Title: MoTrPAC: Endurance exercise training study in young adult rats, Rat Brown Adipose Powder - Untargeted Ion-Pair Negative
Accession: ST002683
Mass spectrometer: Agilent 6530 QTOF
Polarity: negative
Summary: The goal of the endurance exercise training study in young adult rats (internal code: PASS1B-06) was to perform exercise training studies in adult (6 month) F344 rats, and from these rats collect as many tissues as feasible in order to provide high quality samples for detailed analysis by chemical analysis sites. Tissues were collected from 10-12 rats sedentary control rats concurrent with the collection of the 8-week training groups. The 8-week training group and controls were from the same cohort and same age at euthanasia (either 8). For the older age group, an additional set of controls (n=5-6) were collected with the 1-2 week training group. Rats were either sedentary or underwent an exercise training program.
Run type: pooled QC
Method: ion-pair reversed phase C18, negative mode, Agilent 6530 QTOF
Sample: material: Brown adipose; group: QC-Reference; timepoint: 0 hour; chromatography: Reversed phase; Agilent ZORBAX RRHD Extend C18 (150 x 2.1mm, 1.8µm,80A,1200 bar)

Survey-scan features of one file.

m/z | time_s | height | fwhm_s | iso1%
1050.010 | 864 | 3.1e3 | 17 | -
1030.001 | 864 | 3.1e3 | 35 | 76
998.001 | 864 | 3.1e3 | 35 | -
1072.006 | 864 | 3.1e3 | 39 | -
1104.007 | 864 | 3.1e3 | 34 | -
307.145 | 864 | 3.0e3 | 5 | -
977.985 | 864 | 3.0e3 | 17 | -
1152.010 | 864 | 3.0e3 | 26 | -
1188.014 | 864 | 3.0e3 | 23 | -
1074.009 | 864 | 2.8e3 | 36 | -
724.013 | 864 | 2.3e3 | 11 | -
840.185 | 864 | 2.3e3 | 4 | -
972.002 | 864 | 2.2e3 | 33 | -
440.141 | 865 | 4.7e3 | 5 | -
1092.005 | 865 | 3.8e3 | 29 | -
1178.012 | 865 | 3.2e3 | 29 | -
1142.007 | 865 | 3.1e3 | 39 | -
1082.002 | 865 | 3.0e3 | 36 | -
1070.004 | 865 | 3.0e3 | 33 | -
1015.999 | 865 | 3.0e3 | 35 | -
1160.008 | 865 | 2.9e3 | 37 | -
1020.002 | 865 | 2.9e3 | 38 | -
1007.999 | 865 | 2.8e3 | 36 | -
1172.011 | 865 | 2.8e3 | 40 | -
1001.999 | 865 | 2.7e3 | 33 | -
1128.113 | 865 | 2.7e3 | 7 | -
1034.983 | 865 | 2.4e3 | 11 | -
1018.984 | 865 | 2.3e3 | 6 | -
915.993 | 865 | 2.2e3 | 32 | 67
947.985 | 865 | 2.0e3 | 11 | -
944.000 | 865 | 2.0e3 | 24 | -
1188.152 | 865 | 1.8e3 | 18 | -
901.994 | 865 | 1.8e3 | 34 | -
940.996 | 865 | 1.8e3 | 14 | -
1146.884 | 866 | 6.0e3 | 11 | 28
1108.004 | 866 | 3.8e3 | 36 | -
1090.009 | 866 | 3.2e3 | 32 | -
1102.004 | 866 | 3.1e3 | 20 | -
1180.013 | 866 | 3.0e3 | 39 | -
1194.010 | 866 | 3.0e3 | 41 | -
484.261 | 866 | 3.0e3 | 8 | -
964.001 | 866 | 2.4e3 | 21 | -
1000.984 | 866 | 2.3e3 | 18 | -
1052.985 | 866 | 2.3e3 | 16 | -
974.001 | 866 | 2.3e3 | 29 | -
1038.997 | 866 | 2.1e3 | 17 | -
1192.321 | 866 | 1.9e3 | 5 | -
935.992 | 866 | 1.9e3 | 14 | -
557.297 | 866 | 1.8e3 | 28 | -
593.339 | 866 | 1.8e3 | 6 | -
379.141 | 867 | 5.8e3 | 9 | 29
1156.011 | 867 | 3.3e3 | 31 | -
1148.014 | 867 | 3.1e3 | 39 | -
1154.010 | 867 | 3.0e3 | 39 | -
1066.009 | 867 | 2.9e3 | 20 | -
1186.014 | 867 | 2.8e3 | 40 | -
1010.002 | 867 | 2.7e3 | 38 | -
1014.005 | 867 | 2.6e3 | 36 | -
947.998 | 867 | 2.5e3 | 32 | -
551.301 | 867 | 2.3e3 | 20 | -
360.134 | 867 | 2.3e3 | 8 | -
978.967 | 867 | 2.2e3 | 11 | -
1103.187 | 867 | 2.2e3 | 8 | 46
933.995 | 867 | 2.1e3 | 11 | -
390.299 | 867 | 2.1e3 | 25 | -
924.001 | 867 | 1.8e3 | 10 | -
922.000 | 867 | 1.8e3 | 30 | -
503.362 | 868 | 7.9e3 | 5 | 36
1042.142 | 868 | 7.7e3 | 7 | 46
1061.918 | 868 | 7.4e3 | 8 | -
1127.116 | 868 | 5.1e3 | 9 | -
796.492 | 868 | 3.6e3 | 6 | 40
1140.002 | 868 | 3.2e3 | 17 | -
1023.997 | 868 | 3.0e3 | 36 | -
989.998 | 868 | 2.9e3 | 27 | -
1062.987 | 868 | 2.8e3 | 25 | -
1114.016 | 868 | 2.6e3 | 12 | -
365.220 | 868 | 2.4e3 | 4 | -
937.402 | 868 | 2.3e3 | 6 | -
1022.374 | 868 | 2.3e3 | 6 | -
931.987 | 868 | 2.2e3 | 35 | -
919.993 | 868 | 2.1e3 | 30 | -
1103.176 | 868 | 1.9e3 | 11 | 53
597.292 | 868 | 1.8e3 | 5 | -
1138.010 | 869 | 3.6e3 | 29 | -
1062.001 | 869 | 3.6e3 | 27 | -
1122.011 | 869 | 3.5e3 | 41 | -
1136.009 | 869 | 3.1e3 | 40 | -
1096.005 | 869 | 3.0e3 | 32 | 86
1078.003 | 869 | 2.9e3 | 40 | -
985.999 | 869 | 2.3e3 | 29 | -
955.995 | 869 | 2.1e3 | 42 | -
586.305 | 869 | 2.1e3 | 28 | -
999.994 | 869 | 2.1e3 | 16 | -
929.992 | 869 | 1.9e3 | 17 | -
794.922 | 870 | 5.2e3 | 5 | -
472.323 | 870 | 3.8e3 | 5 | -
1190.013 | 870 | 3.3e3 | 41 | -
1045.994 | 870 | 3.0e3 | 12 | -
1073.996 | 870 | 2.8e3 | 7 | -
801.235 | 870 | 2.7e3 | 11 | -
1056.157 | 870 | 2.0e3 | 11 | -
1188.991 | 870 | 1.9e3 | 12 | -
940.001 | 870 | 1.8e3 | 12 | -
632.264 | 870 | 1.8e3 | 8 | -
328.185 | 871 | 3.8e3 | 36 | -
1130.000 | 871 | 3.5e3 | 17 | -
1122.985 | 871 | 3.2e3 | 13 | -
1006.000 | 871 | 2.8e3 | 44 | -
1114.002 | 871 | 2.7e3 | 14 | -
716.264 | 871 | 2.3e3 | 15 | -
886.211 | 871 | 2.2e3 | 11 | -
971.187 | 871 | 2.0e3 | 12 | -
389.293 | 872 | 5.6e3 | 33 | -
1065.998 | 872 | 2.8e3 | 12 | -
291.186 | 872 | 2.7e3 | 5 | -
910.971 | 872 | 1.8e3 | 7 | -
917.991 | 872 | 1.7e3 | 21 | -
996.706 | 873 | 7.9e3 | 8 | -
402.280 | 873 | 2.9e3 | 35 | -
1198.007 | 873 | 2.8e3 | 25 | -
283.254 | 873 | 2.8e3 | 13 | -
1188.008 | 873 | 2.7e3 | 14 | -
1063.996 | 873 | 2.7e3 | 16 | -
1047.995 | 873 | 2.6e3 | 13 | 60
918.993 | 873 | 2.1e3 | 19 | -
471.249 | 873 | 2.1e3 | 12 | -
1166.656 | 874 | 5.0e3 | 7 | -
283.228 | 874 | 3.6e3 | 7 | -
494.313 | 874 | 3.4e3 | 39 | -
611.360 | 874 | 2.7e3 | 6 | 45
1111.998 | 874 | 2.7e3 | 12 | -
570.309 | 874 | 2.6e3 | 25 | -
810.569 | 874 | 2.5e3 | 15 | -
1174.991 | 874 | 2.1e3 | 12 | -
554.285 | 874 | 2.1e3 | 16 | -
992.979 | 874 | 2.1e3 | 17 | -
1075.946 | 875 | 6.6e3 | 15 | -
907.992 | 875 | 2.4e3 | 28 | -
1138.017 | 876 | 2.7e3 | 10 | -
801.246 | 876 | 2.3e3 | 9 | -
1136.021 | 876 | 2.2e3 | 9 | -
280.148 | 877 | 3.9e3 | 38 | -
653.056 | 877 | 2.1e3 | 5 | -
573.350 | 877 | 1.8e3 | 10 | -
1089.000 | 877 | 1.7e3 | 8 | -
279.154 | 878 | 6.9e3 | 7 | -
752.471 | 878 | 5.5e3 | 4 | 54
754.500 | 878 | 5.4e3 | 7 | 43
844.922 | 878 | 5.3e3 | 4 | -
809.571 | 878 | 5.0e3 | 18 | -
527.309 | 878 | 3.4e3 | 5 | -
631.290 | 878 | 2.9e3 | 8 | -
227.194 | 878 | 2.8e3 | 5 | -
506.332 | 878 | 2.7e3 | 5 | -
475.160 | 878 | 1.9e3 | 8 | -
1155.156 | 879 | 6.4e3 | 14 | -
979.455 | 879 | 6.3e3 | 7 | 57
1064.429 | 879 | 5.9e3 | 6 | 58
817.259 | 879 | 4.3e3 | 10 | 30
1149.408 | 879 | 4.3e3 | 9 | 62
374.154 | 879 | 4.1e3 | 10 | -
1108.012 | 879 | 2.1e3 | 10 | -
1196.003 | 879 | 2.1e3 | 12 | -
572.300 | 879 | 2.0e3 | 7 | -
1178.015 | 879 | 1.7e3 | 14 | -
557.411 | 880 | 7.7e3 | 4 | 33
323.159 | 880 | 7.4e3 | 11 | 32
483.112 | 880 | 4.2e3 | 11 | -
489.350 | 880 | 3.8e3 | 18 | -
568.087 | 880 | 3.1e3 | 12 | -
653.063 | 880 | 2.7e3 | 11 | -
293.170 | 880 | 2.6e3 | 7 | -
609.312 | 880 | 2.2e3 | 9 | -
297.236 | 880 | 2.1e3 | 14 | -
734.390 | 881 | 4.6e3 | 4 | -
275.162 | 881 | 3.7e3 | 5 | -
822.010 | 881 | 3.3e3 | 12 | 66
478.134 | 881 | 2.8e3 | 9 | -
411.081 | 881 | 2.7e3 | 7 | -
1157.156 | 881 | 1.9e3 | 9 | -
280.154 | 882 | 3.6e3 | 13 | -
631.297 | 882 | 2.8e3 | 9 | -
398.137 | 883 | 6.2e3 | 10 | -
496.295 | 883 | 5.1e3 | 32 | -
637.348 | 883 | 3.9e3 | 6 | -
1156.173 | 883 | 2.3e3 | 4 | -
1192.012 | 883 | 2.0e3 | 10 | -
555.294 | 884 | 3.8e3 | 4 | -
822.020 | 884 | 3.1e3 | 5 | -
402.288 | 884 | 2.4e3 | 14 | -
1198.018 | 884 | 2.4e3 | 17 | -
526.306 | 884 | 2.4e3 | 6 | -
528.463 | 884 | 2.4e3 | 6 | -
467.098 | 884 | 1.8e3 | 9 | -
1160.915 | 885 | 4.8e3 | 17 | -
529.283 | 885 | 4.5e3 | 7 | -
441.243 | 885 | 4.4e3 | 4 | -
906.989 | 885 | 3.4e3 | 17 | -
494.325 | 885 | 2.7e3 | 8 | -
810.582 | 885 | 2.7e3 | 7 | -
143.986 | 885 | 2.2e3 | 38 | -
1076.958 | 885 | 2.2e3 | 4 | -
1146.023 | 885 | 1.7e3 | 11 | -
704.252 | 886 | 7.2e3 | 5 | -
316.915 | 886 | 4.8e3 | 7 | -
996.720 | 886 | 4.8e3 | 5 | -
789.227 | 886 | 4.3e3 | 5 | -
494.281 | 886 | 4.2e3 | 30 | -
579.296 | 886 | 3.4e3 | 6 | -
485.269 | 886 | 3.1e3 | 5 | -
874.202 | 886 | 3.0e3 | 5 | -
471.256 | 886 | 2.1e3 | 9 | -
868.041 | 886 | 1.9e3 | 8 | -
1084.011 | 886 | 1.8e3 | 12 | -
1081.695 | 887 | 5.1e3 | 5 | -
1166.673 | 887 | 3.5e3 | 5 | -
730.600 | 887 | 2.7e3 | 16 | 65
115.917 | 887 | 2.5e3 | 46 | -
554.293 | 887 | 2.3e3 | 7 | -
953.018 | 887 | 2.2e3 | 8 | -
573.323 | 888 | 1.8e3 | 10 | -
829.295 | 890 | 4.9e3 | 9 | 44
496.312 | 890 | 4.7e3 | 14 | -
654.304 | 890 | 2.9e3 | 8 | -
744.320 | 890 | 2.4e3 | 10 | -
914.274 | 890 | 2.1e3 | 11 | -
581.120 | 891 | 7.5e3 | 11 | -
666.097 | 891 | 5.1e3 | 12 | 49
659.343 | 891 | 4.4e3 | 10 | -
520.269 | 891 | 4.2e3 | 6 | 30
298.157 | 891 | 3.9e3 | 14 | -
637.360 | 891 | 3.8e3 | 10 | -
531.273 | 891 | 3.0e3 | 5 | -
570.332 | 891 | 2.6e3 | 13 | -
471.215 | 891 | 2.4e3 | 4 | -
669.298 | 891 | 2.0e3 | 6 | -
115.921 | 891 | 1.9e3 | 28 | -
1108.026 | 891 | 1.8e3 | 7 | 48
552.334 | 892 | 6.7e3 | 9 | 33
826.470 | 892 | 5.2e3 | 4 | -
848.453 | 892 | 3.6e3 | 4 | 39
818.501 | 892 | 3.0e3 | 5 | 55
1014.270 | 892 | 2.7e3 | 8 | -
388.180 | 892 | 2.7e3 | 8 | -
1099.250 | 892 | 2.1e3 | 8 | -
621.394 | 892 | 2.1e3 | 11 | -
933.429 | 892 | 2.1e3 | 10 | -
903.477 | 892 | 2.0e3 | 4 | -
492.165 | 892 | 1.8e3 | 8 | -
1005.005 | 893 | 7.2e3 | 11 | -
507.273 | 893 | 5.2e3 | 5 | -
378.157 | 893 | 4.3e3 | 5 | 29
653.378 | 893 | 3.0e3 | 8 | 35
1014.471 | 893 | 2.6e3 | 4 | 69
415.353 | 893 | 2.2e3 | 7 | -
554.300 | 893 | 1.9e3 | 7 | -
565.333 | 893 | 1.8e3 | 13 | -
751.275 | 894 | 5.2e3 | 5 | -
476.279 | 894 | 4.8e3 | 6 | -
836.255 | 894 | 4.7e3 | 5 | -
929.494 | 894 | 3.8e3 | 6 | 59
921.231 | 894 | 3.1e3 | 4 | 29
1099.447 | 894 | 2.2e3 | 4 | -
1089.984 | 895 | 5.3e3 | 15 | 29
367.216 | 895 | 3.5e3 | 5 | -
225.186 | 895 | 2.7e3 | 8 | -
467.310 | 895 | 2.2e3 | 10 | -
425.108 | 895 | 2.2e3 | 7 | -
497.315 | 895 | 1.9e3 | 12 | -
609.364 | 896 | 7.7e3 | 6 | 48
1013.268 | 896 | 6.5e3 | 11 | -
1183.222 | 896 | 5.5e3 | 10 | 40
1098.245 | 896 | 5.0e3 | 11 | -
852.584 | 896 | 4.3e3 | 8 | 74
572.318 | 896 | 3.8e3 | 6 | -
1174.963 | 896 | 3.5e3 | 12 | 40
944.941 | 896 | 3.3e3 | 6 | -
592.393 | 896 | 2.4e3 | 11 | -
780.527 | 896 | 2.3e3 | 8 | -
1021.530 | 896 | 2.3e3 | 8 | -
1106.510 | 896 | 2.2e3 | 8 | -
131.945 | 896 | 2.1e3 | 16 | -
836.587 | 896 | 1.9e3 | 7 | -
524.279 | 897 | 6.9e3 | 6 | 45
892.516 | 897 | 4.7e3 | 4 | 60
714.297 | 897 | 4.0e3 | 5 | 34
435.210 | 897 | 2.8e3 | 4 | -
582.119 | 897 | 2.8e3 | 12 | -
799.276 | 897 | 2.5e3 | 4 | -
609.256 | 897 | 2.4e3 | 5 | -
977.494 | 897 | 2.0e3 | 4 | -
884.254 | 897 | 1.8e3 | 5 | -
548.320 | 898 | 6.1e3 | 5 | 28
1038.472 | 898 | 5.2e3 | 5 | 54
826.469 | 898 | 5.1e3 | 5 | -
279.233 | 898 | 3.6e3 | 5 | -
411.243 | 898 | 3.1e3 | 4 | -
297.243 | 898 | 2.3e3 | 10 | -
670.235 | 899 | 6.3e3 | 4 | -
1148.652 | 899 | 6.0e3 | 5 | 69
528.278 | 899 | 5.6e3 | 7 | 26
1123.449 | 899 | 4.2e3 | 5 | 46
1043.610 | 899 | 3.8e3 | 4 | -
684.349 | 899 | 3.7e3 | 5 | 46
755.212 | 899 | 3.6e3 | 7 | -
840.190 | 899 | 3.5e3 | 4 | -
570.308 | 899 | 2.8e3 | 6 | -
925.167 | 899 | 2.4e3 | 7 | -
1115.186 | 900 | 5.8e3 | 5 | 37
687.325 | 900 | 5.0e3 | 5 | 40
572.304 | 900 | 3.4e3 | 7 | -
275.202 | 900 | 3.1e3 | 4 | -
854.502 | 900 | 2.8e3 | 5 | -
463.309 | 900 | 2.0e3 | 8 | -
213.186 | 900 | 1.9e3 | 4 | -
655.422 | 901 | 7.4e3 | 6 | 42
540.331 | 901 | 5.2e3 | 5 | -
1019.608 | 901 | 2.1e3 | 4 | -
844.516 | 902 | 5.7e3 | 6 | -
561.256 | 902 | 3.2e3 | 6 | 53
546.282 | 902 | 2.0e3 | 9 | -
646.234 | 902 | 1.7e3 | 5 | -
663.324 | 903 | 7.7e3 | 5 | 35
1176.164 | 903 | 6.5e3 | 7 | 48
660.350 | 903 | 6.3e3 | 6 | 43
830.501 | 903 | 3.7e3 | 5 | 50
132.924 | 903 | 3.6e3 | 26 | -
504.310 | 903 | 2.0e3 | 7 | -
943.508 | 904 | 6.1e3 | 5 | 50
349.205 | 904 | 4.3e3 | 4 | -
1028.487 | 904 | 3.6e3 | 5 | 55
671.352 | 904 | 3.0e3 | 7 | 53
1113.466 | 904 | 2.8e3 | 5 | 50
519.366 | 904 | 1.8e3 | 5 | -
251.202 | 905 | 5.9e3 | 5 | 23
421.205 | 905 | 3.0e3 | 12 | -
608.353 | 905 | 1.9e3 | 6 | -
554.298 | 905 | 1.9e3 | 9 | -
597.305 | 906 | 7.0e3 | 6 | 42
849.065 | 906 | 6.2e3 | 12 | 30
1188.977 | 906 | 3.3e3 | 11 | 38
433.237 | 906 | 2.8e3 | 7 | -
496.231 | 906 | 2.0e3 | 10 | -
976.499 | 906 | 1.8e3 | 4 | -
682.288 | 906 | 1.8e3 | 4 | -
935.045 | 906 | 1.8e3 | 10 | -
764.088 | 907 | 6.5e3 | 13 | 30
628.364 | 907 | 3.9e3 | 5 | -
526.294 | 907 | 3.8e3 | 6 | -
271.228 | 907 | 2.2e3 | 6 | -
405.261 | 907 | 1.9e3 | 4 | -
484.278 | 907 | 1.7e3 | 24 | -
631.337 | 908 | 7.1e3 | 6 | 48
834.533 | 908 | 5.4e3 | 6 | 38
680.365 | 908 | 4.2e3 | 7 | 53
452.280 | 908 | 4.1e3 | 6 | -
850.322 | 908 | 2.2e3 | 5 | -
573.423 | 909 | 5.3e3 | 5 | 41
1067.188 | 909 | 5.2e3 | 6 | -
1152.165 | 909 | 4.6e3 | 6 | -
1052.654 | 909 | 2.8e3 | 5 | -
639.326 | 909 | 2.4e3 | 5 | -
765.342 | 909 | 2.4e3 | 6 | -
368.236 | 909 | 2.2e3 | 11 | -
569.322 | 909 | 2.0e3 | 11 | -
1137.631 | 909 | 2.0e3 | 4 | -
1004.490 | 909 | 1.7e3 | 5 | 68
919.512 | 910 | 2.3e3 | 7 | 74
509.290 | 911 | 5.7e3 | 8 | -
367.232 | 911 | 5.2e3 | 14 | -
231.944 | 911 | 5.0e3 | 30 | -
473.231 | 911 | 3.5e3 | 5 | -
1103.998 | 911 | 3.3e3 | 12 | -
607.261 | 911 | 3.1e3 | 5 | -
457.401 | 911 | 2.3e3 | 7 | -
509.288 | 912 | 5.6e3 | 7 | -
934.043 | 912 | 4.4e3 | 12 | -
1166.696 | 912 | 4.3e3 | 13 | -
1019.020 | 912 | 4.3e3 | 11 | 35
953.042 | 912 | 2.1e3 | 13 | -
656.365 | 912 | 1.8e3 | 7 | -
826.786 | 913 | 7.9e3 | 13 | -
911.764 | 913 | 7.6e3 | 12 | -
316.921 | 913 | 5.3e3 | 17 | -
239.202 | 913 | 3.7e3 | 8 | -
996.741 | 914 | 7.1e3 | 13 | -
1081.720 | 914 | 6.0e3 | 12 | -
719.274 | 914 | 5.1e3 | 5 | 30
716.258 | 914 | 3.9e3 | 5 | -
804.252 | 914 | 3.6e3 | 5 | -
383.221 | 914 | 3.3e3 | 5 | -
974.204 | 914 | 3.2e3 | 4 | -
1059.183 | 914 | 2.4e3 | 4 | -
886.212 | 914 | 2.1e3 | 4 | -
947.247 | 914 | 2.1e3 | 6 | -
971.189 | 914 | 2.0e3 | 4 | -
1144.160 | 914 | 1.8e3 | 4 | -
687.382 | 915 | 7.7e3 | 5 | 38
668.312 | 915 | 6.6e3 | 5 | 23
